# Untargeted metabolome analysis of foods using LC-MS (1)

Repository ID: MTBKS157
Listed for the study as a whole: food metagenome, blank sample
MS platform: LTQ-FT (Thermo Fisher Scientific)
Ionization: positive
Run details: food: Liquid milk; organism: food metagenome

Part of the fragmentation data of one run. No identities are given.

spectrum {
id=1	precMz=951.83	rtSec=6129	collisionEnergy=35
Ion m/z,I %
935.887,39.6
932.972,7.0
901.640,2.5
701.382,5.7
683.716,6.7
681.648,6.8
657.803,4.4
656.827,4.6
640.233,4.0
639.480,100.0
621.704,11.1
431.264,2.2
387.277,2.2
}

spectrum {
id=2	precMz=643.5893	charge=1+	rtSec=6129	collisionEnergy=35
Ion m/z,I %
626.282,100.0
625.368,32.1
612.248,42.0
599.737,6.6
566.835,11.0
565.142,10.1
537.184,4.8
508.368,13.8
507.594,11.1
492.026,5.8
487.186,5.0
478.071,8.1
433.871,25.3
403.252,5.5
392.343,11.7
374.425,13.6
372.399,5.8
347.749,8.9
309.059,6.1
300.913,9.4
287.133,17.6
216.161,4.9
}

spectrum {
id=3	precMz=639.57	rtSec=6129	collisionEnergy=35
Ion m/z,I %
621.544,38.7
611.471,24.4
603.540,2.2
406.873,4.1
389.269,16.0
373.374,4.1
371.291,7.3
369.298,5.8
327.338,100.0
309.301,3.5
}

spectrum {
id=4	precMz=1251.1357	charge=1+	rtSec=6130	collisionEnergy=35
Ion m/z,I %
1235.033,4.1
1234.373,9.2
1222.530,4.5
1176.789,2.0
1013.871,3.4
982.161,2.7
938.847,25.5
937.722,100.0
863.974,3.1
745.242,3.1
741.246,2.8
614.549,2.4
}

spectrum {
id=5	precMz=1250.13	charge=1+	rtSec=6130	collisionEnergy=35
Ion m/z,I %
938.409,13.3
937.776,100.0
699.325,19.0
447.749,10.4
}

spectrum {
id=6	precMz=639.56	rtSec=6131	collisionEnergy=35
Ion m/z,I %
622.486,2.9
621.536,50.4
611.744,18.2
603.532,4.2
593.601,3.1
528.532,2.2
473.408,3.8
429.351,2.8
407.043,3.5
389.224,19.4
371.241,15.2
369.339,8.3
359.317,3.5
327.337,100.0
315.280,2.4
261.310,2.4
205.074,2.1
}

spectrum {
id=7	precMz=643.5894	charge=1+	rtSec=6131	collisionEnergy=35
Ion m/z,I %
627.489,7.2
626.158,100.0
624.774,23.1
614.395,8.3
612.295,25.4
585.519,10.6
573.013,17.2
563.550,6.3
534.730,10.1
508.429,10.0
470.400,25.6
452.775,10.9
446.349,28.1
434.103,35.4
433.094,9.5
421.368,6.9
386.448,11.5
376.256,6.2
371.018,9.3
356.295,7.0
288.214,11.4
275.345,7.7
}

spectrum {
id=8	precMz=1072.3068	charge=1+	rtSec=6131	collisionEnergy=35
Ion m/z,I %
1056.195,26.4
1053.458,26.3
1037.030,35.6
1028.582,16.8
998.387,5.3
983.591,6.5
963.603,8.0
913.361,8.1
842.695,15.9
820.009,10.5
760.752,9.0
759.637,100.0
728.528,2.9
725.438,12.6
667.667,15.1
569.753,13.1
506.353,10.5
491.415,9.1
422.411,7.7
}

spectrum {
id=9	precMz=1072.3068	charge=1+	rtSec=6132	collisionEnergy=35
Ion m/z,I %
1056.740,20.3
1054.981,37.5
1054.365,59.5
1037.824,38.7
1036.795,14.0
1024.456,18.4
1023.808,100.0
1005.947,22.7
998.848,52.6
982.243,24.1
971.186,17.7
951.184,39.6
927.558,30.2
924.197,22.7
916.510,38.6
845.906,51.2
844.690,48.2
760.690,63.1
760.048,38.4
669.091,48.3
591.168,20.2
409.443,19.0
}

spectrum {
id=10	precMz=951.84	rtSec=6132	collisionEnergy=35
Ion m/z,I %
935.847,100.0
933.654,6.9
894.320,2.7
893.453,2.0
729.773,2.8
701.603,3.7
697.866,2.6
683.158,3.7
639.670,56.0
625.927,2.0
621.439,15.8
472.374,2.4
430.955,5.9
331.230,2.3
}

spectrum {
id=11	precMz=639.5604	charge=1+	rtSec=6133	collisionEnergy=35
Ion m/z,I %
622.625,3.6
621.461,79.6
611.572,48.8
603.931,2.8
582.585,4.1
563.267,3.9
554.698,3.2
453.370,5.1
425.125,2.8
407.418,3.4
389.350,32.9
388.712,4.5
386.440,3.8
373.277,7.0
371.303,36.5
370.666,4.9
369.289,11.4
327.344,100.0
315.236,2.6
310.365,3.0
309.238,3.2
249.147,3.4
}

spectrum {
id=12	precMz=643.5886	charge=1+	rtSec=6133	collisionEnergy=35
Ion m/z,I %
626.455,32.8
625.446,83.7
624.520,22.9
620.532,40.3
612.122,100.0
594.178,72.7
587.701,27.9
585.484,28.6
578.347,55.3
572.981,47.4
567.876,65.1
510.318,59.6
507.300,42.7
478.192,68.9
373.408,51.5
372.152,80.9
360.173,31.7
321.800,56.6
300.165,64.2
280.892,30.3
263.031,25.4
}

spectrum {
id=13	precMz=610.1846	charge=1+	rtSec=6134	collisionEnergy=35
Ion m/z,I %
595.059,31.3
593.956,5.1
593.251,3.4
490.170,4.1
417.154,5.2
389.078,3.4
373.080,2.8
371.968,3.5
371.014,3.8
357.129,100.0
356.093,65.8
355.091,86.7
325.329,2.8
299.935,4.8
284.779,2.7
283.071,7.6
282.211,3.9
281.045,8.3
269.002,12.2
268.173,5.1
267.086,19.1
221.130,3.1
}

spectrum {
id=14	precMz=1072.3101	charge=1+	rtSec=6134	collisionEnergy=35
Ion m/z,I %
1064.533,15.0
1054.919,15.5
1036.237,30.6
1017.264,19.6
1005.518,21.2
965.681,32.1
956.326,22.4
915.256,4.3
837.466,48.5
818.712,7.8
760.346,100.0
598.603,32.8
}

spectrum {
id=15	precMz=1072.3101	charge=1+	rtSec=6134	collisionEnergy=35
Ion m/z,I %
1055.569,18.5
1053.141,100.0
1038.263,19.3
1027.295,22.2
1025.770,66.9
1017.266,24.7
1008.062,60.3
997.889,33.1
964.054,7.7
950.413,64.5
942.268,16.4
940.560,39.2
935.367,16.4
901.797,9.0
865.622,27.6
843.671,53.8
818.300,35.7
805.378,11.0
802.247,27.0
605.363,18.5
483.325,33.0
}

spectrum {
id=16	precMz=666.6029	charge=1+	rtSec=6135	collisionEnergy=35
Ion m/z,I %
651.428,12.1
650.689,10.4
650.038,9.0
649.418,100.0
633.560,16.6
631.795,12.7
626.162,9.5
621.501,11.1
611.589,26.9
610.615,26.2
607.313,10.4
597.353,52.5
583.492,9.1
576.424,11.8
575.382,16.7
432.177,25.2
416.986,10.7
383.095,9.4
373.311,18.7
355.319,10.8
337.254,11.5
279.341,10.5
}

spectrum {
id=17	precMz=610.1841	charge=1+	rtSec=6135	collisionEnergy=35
Ion m/z,I %
595.288,11.3
593.537,6.1
579.004,5.1
577.769,5.2
567.251,3.1
416.296,2.6
403.098,2.2
373.123,9.1
371.978,3.5
370.988,6.8
357.069,75.9
356.094,100.0
355.107,96.6
299.183,2.3
283.171,2.5
282.070,7.3
281.138,8.3
269.142,11.6
268.044,14.5
267.173,13.9
265.259,2.4
221.072,5.1
}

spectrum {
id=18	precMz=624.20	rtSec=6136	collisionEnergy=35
Ion m/z,I %
606.600,95.8
605.713,100.0
596.689,16.2
591.273,13.0
589.679,25.7
581.550,16.4
574.186,11.5
536.292,15.8
530.679,10.4
511.328,74.9
507.571,15.3
471.661,14.8
451.361,15.2
441.146,10.1
431.485,22.5
401.909,26.1
371.275,23.6
355.148,46.2
333.236,12.9
294.215,13.9
267.207,43.5
222.990,16.2
}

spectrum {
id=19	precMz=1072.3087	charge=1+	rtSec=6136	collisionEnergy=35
Ion m/z,I %
1055.865,96.0
1037.308,100.0
1035.457,38.4
1003.155,72.9
943.803,25.8
931.626,77.2
920.743,48.4
842.069,18.5
830.250,43.8
768.355,90.5
761.554,81.4
745.205,31.2
730.246,40.3
639.565,24.0
602.931,88.5
595.322,29.4
489.207,39.2
383.034,29.3
}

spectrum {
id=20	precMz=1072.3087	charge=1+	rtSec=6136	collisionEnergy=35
Ion m/z,I %
1056.133,41.5
1053.617,87.0
1037.054,17.2
1025.958,51.6
1006.869,100.0
955.861,32.0
951.481,84.7
923.656,32.3
891.607,30.7
840.536,50.0
818.013,54.3
801.764,44.9
736.362,39.9
669.069,28.5
615.424,23.0
445.178,43.5
353.252,50.8
}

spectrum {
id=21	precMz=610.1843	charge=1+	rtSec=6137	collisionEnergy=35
Ion m/z,I %
593.481,3.6
592.544,4.7
578.218,4.8
577.147,3.7
415.788,3.1
371.081,7.9
356.123,67.2
355.027,100.0
282.155,4.7
281.165,12.8
268.164,8.9
267.102,13.2
251.213,2.2
221.081,7.2
}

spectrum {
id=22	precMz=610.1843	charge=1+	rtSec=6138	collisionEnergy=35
Ion m/z,I %
595.324,14.7
594.640,3.8
593.627,7.0
579.006,3.2
578.007,2.4
491.188,2.4
422.471,2.6
372.345,5.7
371.127,2.8
357.135,64.1
356.081,100.0
355.105,81.4
286.911,4.0
283.164,9.4
282.090,7.7
281.112,5.6
269.123,2.6
268.127,12.5
267.112,20.4
251.069,3.9
222.219,2.9
221.101,5.3
}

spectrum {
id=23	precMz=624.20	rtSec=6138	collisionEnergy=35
Ion m/z,I %
605.659,100.0
593.805,20.9
592.555,14.3
588.283,6.6
573.229,9.4
565.449,5.7
563.701,21.0
543.584,11.5
529.180,16.3
459.480,17.3
447.446,18.8
368.159,32.1
355.165,24.7
339.298,3.9
314.179,14.0
266.891,19.3
250.987,9.7
207.184,17.4
}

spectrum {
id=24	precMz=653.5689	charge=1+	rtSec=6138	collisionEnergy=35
Ion m/z,I %
635.576,100.0
634.475,9.2
603.448,9.0
599.680,30.7
509.512,44.7
471.495,11.3
455.492,13.0
443.460,21.1
425.298,10.8
419.246,8.3
401.254,27.8
389.334,12.4
383.345,69.5
373.402,10.4
369.419,20.7
355.407,15.8
341.225,9.9
315.338,18.8
265.276,19.3
251.872,8.9
215.113,22.1
200.973,10.6
}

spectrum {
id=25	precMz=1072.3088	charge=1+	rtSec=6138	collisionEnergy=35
Ion m/z,I %
544.670,100.0
}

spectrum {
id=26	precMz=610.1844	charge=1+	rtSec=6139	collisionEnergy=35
Ion m/z,I %
593.848,2.5
592.637,4.7
416.169,4.8
415.178,2.4
372.027,3.8
371.183,8.5
356.074,32.0
355.054,100.0
281.021,7.7
268.055,2.9
267.060,17.4
251.042,2.1
221.067,5.2
}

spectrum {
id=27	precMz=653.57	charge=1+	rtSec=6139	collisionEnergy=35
Ion m/z,I %
635.524,100.0
623.440,15.8
608.600,14.7
599.734,12.1
565.553,6.4
553.224,17.8
533.145,10.3
527.098,15.1
525.427,7.2
523.832,6.2
509.522,36.1
469.444,7.3
445.465,11.6
430.300,14.1
407.024,8.0
401.337,27.7
383.236,48.2
345.399,8.5
313.224,8.7
299.303,5.9
219.253,5.8
201.161,10.3
}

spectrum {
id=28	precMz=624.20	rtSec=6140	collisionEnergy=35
Ion m/z,I %
607.360,100.0
606.446,90.6
605.543,63.0
595.604,34.4
592.388,43.7
588.252,60.2
579.477,91.8
567.587,30.7
563.471,25.9
561.407,26.6
489.421,19.1
485.343,29.3
480.825,32.6
463.140,25.5
431.372,21.7
422.427,21.8
372.294,19.1
371.191,31.3
355.012,82.4
354.145,22.4
227.208,23.5
178.093,23.2
}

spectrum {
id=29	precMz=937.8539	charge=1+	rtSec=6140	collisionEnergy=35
Ion m/z,I %
920.111,6.0
910.086,2.9
892.438,6.4
863.761,16.6
833.355,2.1
701.971,2.1
700.191,2.5
683.640,2.4
665.407,5.2
643.468,7.5
642.626,9.4
625.536,100.0
431.290,8.8
429.448,3.3
417.136,11.2
390.847,2.5
375.844,2.1
373.395,4.1
371.444,2.6
}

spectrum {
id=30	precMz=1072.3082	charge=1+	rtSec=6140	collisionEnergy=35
Ion m/z,I %
901.481,18.8
860.882,38.0
824.320,64.6
818.769,98.4
729.428,23.4
727.950,18.7
564.858,100.0
504.594,34.8
}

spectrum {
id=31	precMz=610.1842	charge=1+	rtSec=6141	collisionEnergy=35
Ion m/z,I %
592.435,2.9
591.624,6.8
415.177,2.1
371.132,3.9
355.049,100.0
281.155,7.6
267.068,17.7
}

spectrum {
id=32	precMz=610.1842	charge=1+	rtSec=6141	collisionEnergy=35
Ion m/z,I %
592.672,5.6
577.946,2.4
370.956,7.1
356.080,41.1
355.049,100.0
281.122,7.6
268.062,4.4
267.040,11.5
221.100,3.8
}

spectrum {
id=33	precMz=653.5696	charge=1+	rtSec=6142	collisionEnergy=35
Ion m/z,I %
637.830,6.4
635.565,100.0
625.842,7.1
599.474,19.1
509.780,28.7
509.176,32.3
471.268,9.1
443.499,18.2
439.167,12.4
415.318,8.6
401.344,22.0
389.219,7.6
385.288,16.6
383.276,48.5
381.395,6.7
371.136,8.4
369.145,9.2
271.240,9.9
219.159,11.8
215.000,6.6
206.097,7.2
190.956,7.8
}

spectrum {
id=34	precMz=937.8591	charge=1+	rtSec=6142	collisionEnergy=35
Ion m/z,I %
920.248,10.3
894.831,5.7
863.970,6.1
859.309,4.0
843.823,5.1
816.196,3.7
643.150,13.4
625.567,100.0
555.600,5.2
433.040,4.0
417.284,5.5
390.762,2.6
373.171,3.5
}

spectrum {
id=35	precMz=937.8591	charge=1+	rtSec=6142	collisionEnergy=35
Ion m/z,I %
922.731,7.8
920.631,23.2
878.289,10.6
874.839,15.8
796.461,7.3
758.545,7.9
685.988,14.2
644.012,29.7
643.032,22.3
626.518,94.2
625.479,100.0
448.436,16.7
445.235,9.3
436.305,8.4
435.525,7.2
434.478,8.6
431.397,6.2
430.660,12.1
417.225,69.8
374.318,22.5
373.243,23.5
325.039,7.5
}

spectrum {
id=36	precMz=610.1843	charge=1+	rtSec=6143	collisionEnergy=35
Ion m/z,I %
592.705,4.0
591.602,7.9
576.974,3.0
489.080,2.1
371.161,7.3
355.049,100.0
281.150,8.5
267.042,18.4
221.125,3.9
}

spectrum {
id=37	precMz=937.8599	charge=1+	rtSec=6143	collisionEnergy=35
Ion m/z,I %
933.642,2.3
919.890,6.7
864.213,4.7
863.594,3.8
833.107,2.2
817.598,2.0
800.772,2.0
766.325,4.0
747.103,4.1
683.368,4.0
669.035,3.6
665.429,3.6
653.704,2.2
642.808,26.7
625.563,100.0
547.680,2.3
505.601,2.6
468.468,3.8
429.519,6.1
417.295,13.2
415.134,2.1
373.437,5.6
}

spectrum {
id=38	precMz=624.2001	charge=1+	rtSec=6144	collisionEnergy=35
Ion m/z,I %
607.612,2.1
606.721,9.5
588.693,3.3
568.879,5.5
551.597,5.7
547.732,4.4
443.490,2.0
423.989,4.8
414.138,20.0
391.212,16.2
389.301,3.0
373.208,100.0
369.243,2.2
354.959,10.3
344.919,5.8
}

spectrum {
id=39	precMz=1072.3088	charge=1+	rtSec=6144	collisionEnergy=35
Ion m/z,I %
1060.637,37.8
1056.767,22.1
991.843,42.7
965.017,29.0
927.882,100.0
746.257,21.6
728.911,19.1
}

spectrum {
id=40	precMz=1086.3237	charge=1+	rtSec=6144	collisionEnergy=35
Ion m/z,I %
1069.736,68.6
1067.968,100.0
1055.305,15.8
1052.057,15.9
915.563,11.5
873.736,10.3
819.439,24.4
813.125,10.2
650.812,16.7
341.133,34.3
303.960,33.4
}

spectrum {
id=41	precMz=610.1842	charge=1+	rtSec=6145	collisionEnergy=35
Ion m/z,I %
592.651,4.9
591.674,5.2
576.963,3.2
414.936,2.5
371.002,6.0
355.056,100.0
281.147,7.2
267.114,16.9
251.058,2.2
221.118,5.1
}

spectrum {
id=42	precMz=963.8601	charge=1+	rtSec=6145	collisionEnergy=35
Ion m/z,I %
947.700,2.1
945.901,2.3
896.569,2.4
889.847,11.9
666.096,3.5
661.885,2.5
643.208,14.9
642.516,8.3
625.564,100.0
373.096,7.1
}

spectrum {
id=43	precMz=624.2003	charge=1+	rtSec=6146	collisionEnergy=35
Ion m/z,I %
609.647,3.0
607.527,8.4
606.554,4.8
592.906,2.2
578.158,4.3
569.306,4.3
568.500,2.7
557.295,2.6
414.210,4.3
391.147,28.7
389.099,2.8
373.315,100.0
370.964,3.8
369.117,3.8
356.142,5.3
355.021,9.7
240.058,2.5
}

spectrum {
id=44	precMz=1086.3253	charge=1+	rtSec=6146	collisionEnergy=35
Ion m/z,I %
1069.981,93.9
1057.828,13.6
1036.587,34.5
1020.010,29.0
1016.081,20.4
1000.221,15.5
966.059,31.0
955.910,100.0
747.069,20.1
667.592,27.6
656.468,24.3
593.343,49.0
581.274,22.4
565.377,30.2
504.470,24.3
429.121,99.5
405.056,27.0
376.130,39.6
370.883,73.7
341.208,70.5
325.244,38.4
313.093,58.0
}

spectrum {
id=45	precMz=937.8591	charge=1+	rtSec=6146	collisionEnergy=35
Ion m/z,I %
921.518,37.1
883.738,29.1
865.082,18.5
721.893,24.5
718.661,23.3
686.866,16.6
666.953,10.8
665.812,41.5
647.455,14.9
642.657,28.8
639.428,14.6
626.404,100.0
625.576,72.1
623.701,40.1
581.221,26.9
573.353,21.4
544.888,10.2
495.575,13.1
431.136,44.9
418.734,18.6
417.103,50.6
357.222,10.8
}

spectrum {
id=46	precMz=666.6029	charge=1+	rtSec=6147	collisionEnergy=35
Ion m/z,I %
649.647,45.1
648.557,100.0
634.528,36.0
631.131,70.5
611.441,23.9
607.495,19.8
596.502,12.0
592.961,38.2
589.662,14.1
564.578,15.5
556.956,16.8
550.727,39.3
510.246,27.9
498.221,21.7
434.197,18.7
407.312,17.6
402.467,22.7
376.307,15.0
355.129,15.9
327.309,62.0
321.106,21.2
225.055,12.2
}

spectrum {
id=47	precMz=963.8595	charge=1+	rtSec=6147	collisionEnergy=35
Ion m/z,I %
891.018,18.0
889.907,4.9
667.044,2.4
665.673,3.6
644.391,5.2
643.537,23.3
642.490,11.3
626.554,100.0
625.498,85.7
624.881,6.4
429.502,3.6
374.460,2.4
373.283,7.1
}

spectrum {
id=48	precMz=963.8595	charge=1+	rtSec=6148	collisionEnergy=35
Ion m/z,I %
946.664,3.0
890.143,15.5
665.970,4.2
642.747,9.4
625.498,100.0
373.249,7.1
}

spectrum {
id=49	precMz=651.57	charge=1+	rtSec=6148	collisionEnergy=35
Ion m/z,I %
635.420,8.2
633.575,16.1
632.770,17.4
623.859,4.2
622.608,3.1
615.992,6.6
615.260,6.1
595.143,18.1
584.352,5.3
578.513,6.4
577.543,100.0
562.952,3.5
549.647,3.1
466.724,3.5
446.827,3.4
429.338,2.6
369.363,37.4
366.313,6.3
351.409,23.7
323.344,3.5
311.246,7.2
291.277,3.0
}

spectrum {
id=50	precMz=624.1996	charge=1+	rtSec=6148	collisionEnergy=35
Ion m/z,I %
606.529,19.9
593.495,6.4
585.648,4.5
578.383,6.2
569.276,4.7
568.615,6.5
556.928,4.7
551.376,9.6
503.305,5.4
499.527,6.3
497.859,4.7
479.845,4.4
397.479,9.1
390.861,17.4
389.431,5.6
385.312,4.3
373.318,100.0
356.106,13.5
355.214,43.9
351.391,7.6
345.323,5.6
266.732,6.7
}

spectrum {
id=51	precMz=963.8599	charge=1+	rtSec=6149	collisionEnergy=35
Ion m/z,I %
889.908,6.3
665.808,4.3
643.487,3.1
642.707,21.9
625.474,100.0
429.424,4.4
373.247,5.1
}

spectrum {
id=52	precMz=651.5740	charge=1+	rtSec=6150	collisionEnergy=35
Ion m/z,I %
634.794,6.6
633.618,13.6
632.757,7.3
615.700,4.2
595.304,16.6
594.370,3.9
577.677,100.0
369.298,25.5
351.269,15.4
343.139,3.7
325.274,4.1
310.975,3.8
281.347,2.5
265.313,3.9
215.066,2.7
}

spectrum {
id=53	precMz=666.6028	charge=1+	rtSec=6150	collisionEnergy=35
Ion m/z,I %
648.770,61.7
647.753,20.2
634.648,31.0
633.039,10.1
631.094,23.0
612.626,8.0
607.409,7.9
557.566,11.0
554.221,14.2
540.409,9.0
538.993,9.6
537.409,12.8
496.385,11.1
404.246,21.1
402.491,8.9
357.110,8.6
332.095,13.7
328.248,80.0
327.362,100.0
309.097,18.9
267.279,20.1
240.949,11.5
}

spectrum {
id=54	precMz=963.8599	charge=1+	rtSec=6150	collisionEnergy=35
Ion m/z,I %
946.501,3.6
902.609,2.8
891.051,11.9
890.161,8.1
814.797,5.3
709.600,2.3
698.669,4.0
697.311,3.1
687.915,3.3
666.794,5.8
666.109,9.8
644.435,8.3
643.772,6.0
643.029,15.9
626.574,100.0
625.638,77.8
624.984,2.6
429.305,4.0
391.183,7.0
}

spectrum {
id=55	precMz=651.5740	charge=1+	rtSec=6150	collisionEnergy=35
Ion m/z,I %
634.634,20.0
618.820,10.1
603.492,15.6
599.630,34.6
596.459,36.1
595.396,34.2
593.175,17.5
578.612,100.0
577.509,56.0
485.305,7.9
478.477,5.8
429.721,15.4
401.336,6.3
383.117,22.9
370.177,20.1
369.242,49.0
351.173,72.7
311.282,9.0
309.047,16.0
293.036,5.9
260.910,10.9
247.208,9.1
}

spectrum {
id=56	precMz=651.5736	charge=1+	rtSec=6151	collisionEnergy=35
Ion m/z,I %
633.589,9.8
632.488,3.8
616.500,2.8
595.254,34.2
577.620,100.0
393.167,2.2
369.360,33.8
351.314,18.0
343.284,2.2
311.169,13.4
293.337,5.8
257.102,2.9
241.073,2.5
}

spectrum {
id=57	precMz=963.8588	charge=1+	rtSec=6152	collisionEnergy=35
Ion m/z,I %
947.134,3.2
891.171,8.3
890.255,10.7
666.502,2.6
665.441,3.0
644.694,2.1
643.646,25.0
642.610,10.5
626.504,100.0
625.534,82.9
446.422,2.7
430.176,2.7
429.418,3.8
411.398,2.1
373.074,9.3
}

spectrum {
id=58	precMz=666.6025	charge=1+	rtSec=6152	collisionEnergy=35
Ion m/z,I %
663.253,6.2
649.529,6.1
648.721,17.8
647.945,13.7
635.167,5.5
630.529,9.7
622.834,5.4
621.537,5.1
610.078,8.7
586.420,5.4
554.315,17.8
504.296,5.3
498.212,5.3
473.316,4.8
453.239,4.7
447.020,5.9
441.420,4.1
342.297,3.8
328.395,100.0
327.272,75.4
324.194,4.6
311.310,8.6
}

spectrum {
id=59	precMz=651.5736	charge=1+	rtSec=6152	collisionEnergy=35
Ion m/z,I %
635.122,6.0
634.374,7.9
617.192,6.7
616.505,8.3
612.716,4.1
607.030,3.8
596.298,30.8
595.074,26.4
585.519,7.1
584.496,4.3
582.103,5.0
578.561,100.0
577.567,49.3
566.273,3.9
518.385,3.4
370.274,14.4
369.207,43.8
352.336,10.4
351.282,9.9
311.289,8.9
285.037,5.2
263.244,5.0
}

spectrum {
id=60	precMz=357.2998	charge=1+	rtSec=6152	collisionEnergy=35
Ion m/z,I %
339.278,100.0
283.180,28.6
265.204,66.3
247.303,21.3
167.072,2.4
}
